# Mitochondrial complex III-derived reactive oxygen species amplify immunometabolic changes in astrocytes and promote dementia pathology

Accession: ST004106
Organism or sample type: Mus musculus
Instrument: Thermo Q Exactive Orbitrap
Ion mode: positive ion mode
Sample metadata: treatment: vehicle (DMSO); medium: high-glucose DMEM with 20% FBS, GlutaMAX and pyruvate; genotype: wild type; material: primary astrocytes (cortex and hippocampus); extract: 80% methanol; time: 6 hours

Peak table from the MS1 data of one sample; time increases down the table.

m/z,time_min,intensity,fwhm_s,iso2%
329.119,8.45,3.7e4,7,-
506.081,8.45,3.4e4,22,-
224.088,8.47,2.8e5,256,-
158.092,8.47,1.6e5,15,-
328.160,8.47,7.0e4,11,-
286.033,8.47,6.8e4,22,-
252.082,8.47,4.8e4,20,-
332.106,8.47,4.7e4,7,-
141.066,8.49,2.9e5,17,-
253.066,8.49,2.0e5,15,-
235.066,8.49,1.6e5,14,-
204.086,8.49,6.2e4,17,-
168.025,8.49,6.0e4,17,-
294.093,8.51,1.8e5,14,17
165.045,8.51,1.7e5,31,-
201.072,8.51,4.4e4,82,-
327.007,8.51,3.8e4,48,-
202.056,8.53,2.3e5,131,-
209.052,8.53,2.1e5,19,-
184.061,8.53,1.5e5,120,-
275.048,8.53,7.5e4,14,-
228.072,8.53,4.3e4,63,-
104.103,8.56,1.2e5,8,-
312.999,8.56,8.9e4,27,-
310.042,8.56,6.0e4,42,-
257.048,8.56,5.5e4,12,-
312.022,8.56,5.1e4,29,-
311.038,8.56,5.1e4,36,-
269.028,8.56,4.2e4,29,-
107.967,8.56,4.0e4,14,-
211.049,8.56,3.8e4,15,-
326.005,8.56,3.7e4,20,-
185.059,8.58,2.2e5,167,-
264.017,8.58,7.6e4,21,-
227.018,8.58,5.3e4,25,-
247.053,8.58,3.8e4,31,-
316.025,8.58,3.6e4,14,-
221.113,8.58,3.4e4,12,-
350.035,8.60,6.0e4,22,-
313.017,8.60,5.2e4,20,-
282.015,8.60,4.9e4,21,-
306.028,8.62,2.5e5,25,30
348.038,8.62,2.0e5,25,-
311.020,8.62,1.7e5,31,-
269.010,8.62,7.6e4,27,-
281.031,8.62,6.9e4,20,-
182.031,8.62,6.2e4,37,-
351.019,8.62,5.4e4,26,-
323.041,8.62,4.9e4,24,-
248.004,8.62,4.9e4,25,-
226.021,8.62,4.5e4,26,-
294.042,8.62,4.4e4,12,-
310.176,8.62,3.7e4,27,-
393.011,8.62,3.6e4,15,-
225.088,8.62,3.4e4,48,-
267.031,8.64,1.3e5,31,-
451.002,8.64,3.8e4,15,-
407.013,8.64,3.6e4,15,-
432.008,8.66,1.4e5,17,-
350.018,8.66,1.3e5,20,-
389.015,8.66,1.0e5,17,24
330.973,8.66,7.8e4,15,-
143.081,8.66,5.5e4,55,-
389.998,8.66,4.7e4,14,-
262.977,8.66,4.3e4,25,-
201.039,8.66,4.1e4,21,-
181.014,8.66,3.8e4,21,-
243.983,8.66,3.5e4,22,-
247.003,8.68,4.1e5,20,-
155.045,8.68,1.3e5,15,-
208.025,8.68,1.1e5,94,-
207.028,8.68,8.5e4,59,-
433.009,8.68,6.7e4,19,-
349.040,8.68,6.7e4,22,-
324.026,8.68,6.5e4,19,-
434.005,8.68,6.1e4,14,-
183.028,8.68,5.1e4,25,-
249.001,8.68,5.1e4,24,-
196.097,8.68,4.1e4,14,-
352.015,8.68,3.6e4,18,-
326.023,8.68,3.6e4,20,-
100.039,8.68,3.6e4,31,-
790.560,8.68,3.4e4,14,-
199.041,8.70,1.4e5,24,-
181.031,8.70,1.1e5,17,-
329.006,8.70,9.1e4,22,-
308.007,8.70,8.2e4,17,-
128.953,8.70,7.2e4,16,-
347.005,8.70,6.8e4,11,-
449.023,8.70,4.4e4,17,-
260.196,8.72,6.8e4,12,-
263.027,8.72,6.1e4,25,-
203.006,8.72,3.9e4,29,-
369.212,8.74,1.9e5,16,-
189.123,8.74,1.5e5,14,-
172.060,8.76,7.6e4,12,-
146.092,8.76,6.1e4,10,-
171.076,8.76,5.1e4,20,-
182.048,8.78,3.4e5,19,-
211.068,8.78,1.8e5,11,-
